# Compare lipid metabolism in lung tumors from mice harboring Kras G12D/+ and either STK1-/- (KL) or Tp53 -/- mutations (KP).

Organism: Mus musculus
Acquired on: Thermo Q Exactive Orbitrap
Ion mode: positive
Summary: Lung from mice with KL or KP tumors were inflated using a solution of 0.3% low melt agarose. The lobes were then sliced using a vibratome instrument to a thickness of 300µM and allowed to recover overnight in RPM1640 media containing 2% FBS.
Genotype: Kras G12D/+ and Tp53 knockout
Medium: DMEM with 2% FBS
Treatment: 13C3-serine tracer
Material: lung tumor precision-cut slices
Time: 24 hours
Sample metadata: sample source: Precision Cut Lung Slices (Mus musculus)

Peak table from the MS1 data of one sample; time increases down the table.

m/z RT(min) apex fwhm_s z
1424.391 17.43 2.4e6 13 1
1474.057 17.43 1.1e6 17 -
884.843 17.43 6.9e5 13 -
749.684 17.43 6.2e5 10 -
931.851 17.44 6.7e6 30 -
1457.030 17.44 9.0e5 20 -
979.773 17.44 7.3e5 32 1
1003.836 17.44 6.8e5 19 -
958.773 17.45 8.5e5 21 -
975.820 17.46 5.9e6 31 1
857.742 17.46 1.1e6 16 -
946.735 17.46 7.2e5 21 -
1430.388 17.46 6.4e5 12 -
929.757 17.47 3.9e6 30 1
762.660 17.47 3.3e6 14 1
1007.874 17.47 2.0e6 25 1
1005.867 17.47 1.2e6 23 1
1456.027 17.47 1.1e6 17 -
748.681 17.47 1.0e6 12 -
934.773 17.47 9.1e5 27 -
934.861 17.49 4.7e6 30 -
915.847 17.50 6.6e5 25 -
932.854 17.51 3.1e6 32 -
957.771 17.51 2.2e6 24 -
969.732 17.51 1.7e6 19 -
877.716 17.51 7.3e5 15 -
873.764 17.52 2.7e6 47 -
932.767 17.53 4.1e6 29 -
954.759 17.53 4.0e6 18 -
956.767 17.53 3.4e6 23 -
972.741 17.53 7.7e5 14 -
985.899 17.54 1.9e6 38 -
912.838 17.54 1.7e6 21 1
945.731 17.54 9.7e5 16 -
865.769 17.54 8.0e5 12 -
936.838 17.55 1.8e6 18 -
531.462 17.55 6.7e5 22 -
953.756 17.57 5.9e6 18 -
984.896 17.57 3.1e6 35 -
933.771 17.57 2.7e6 27 -
782.723 17.57 2.6e6 15 1
970.735 17.57 1.1e6 16 1
563.540 17.57 7.5e5 19 -
1027.843 17.57 6.3e5 32 -
923.780 17.58 4.4e6 14 -
862.786 17.58 3.4e6 17 1
862.822 17.58 3.0e6 21 1
864.766 17.58 1.1e6 12 -
891.684 17.58 1.0e6 19 -
935.805 17.58 9.1e5 24 -
925.726 17.59 6.3e6 16 -
875.710 17.59 3.9e6 21 1
955.762 17.59 1.5e6 16 -
858.755 17.59 1.5e6 19 1
840.765 17.61 8.5e5 8 1
955.833 17.61 8.3e5 11 -
963.795 17.61 7.2e5 17 -
926.729 17.62 4.0e6 15 1
905.818 17.62 2.5e6 14 -
941.699 17.62 2.0e6 17 1
940.869 17.62 6.9e5 22 -
824.769 17.63 6.6e5 12 -
865.796 17.64 2.6e6 17 1
800.712 17.64 1.3e6 12 1
1205.334 17.65 3.7e6 10 1
937.842 17.65 1.2e6 26 -
864.792 17.65 7.8e5 15 -
880.775 17.65 6.1e6 15 1
930.790 17.65 5.6e6 12 1
1202.335 17.65 4.7e6 9 1
688.696 17.65 3.6e6 8 1
856.775 17.65 1.4e6 13 1
851.701 17.66 9.0e5 10 -
962.792 17.66 7.9e5 19 -
906.821 17.66 7.8e5 14 -
623.503 17.66 6.8e5 17 1
935.746 17.66 6.6e5 14 1
668.634 17.67 3.7e6 14 1
908.767 17.67 1.2e6 15 1
706.707 17.68 4.5e6 9 1
885.731 17.68 7.2e5 16 -
812.676 17.69 8.6e5 14 -
973.725 17.72 4.0e6 13 1
905.757 17.72 4.0e6 14 -
900.714 17.72 3.3e6 14 1
673.589 17.72 2.6e6 15 1
916.687 17.72 1.1e6 16 -
936.776 17.72 7.1e5 15 -
849.694 17.72 5.2e6 10 1
866.672 17.72 7.8e5 13 -
841.668 17.72 7.1e5 14 -
825.694 17.73 2.6e6 14 1
915.684 17.74 1.6e6 14 -
989.699 17.74 1.6e6 13 1
865.669 17.75 1.4e6 12 -
1010.792 17.75 7.5e5 13 1
886.761 17.76 6.3e5 10 -
706.539 17.85 1.9e6 8 1
732.554 17.85 1.7e6 9 1
758.570 17.85 1.5e6 9 1
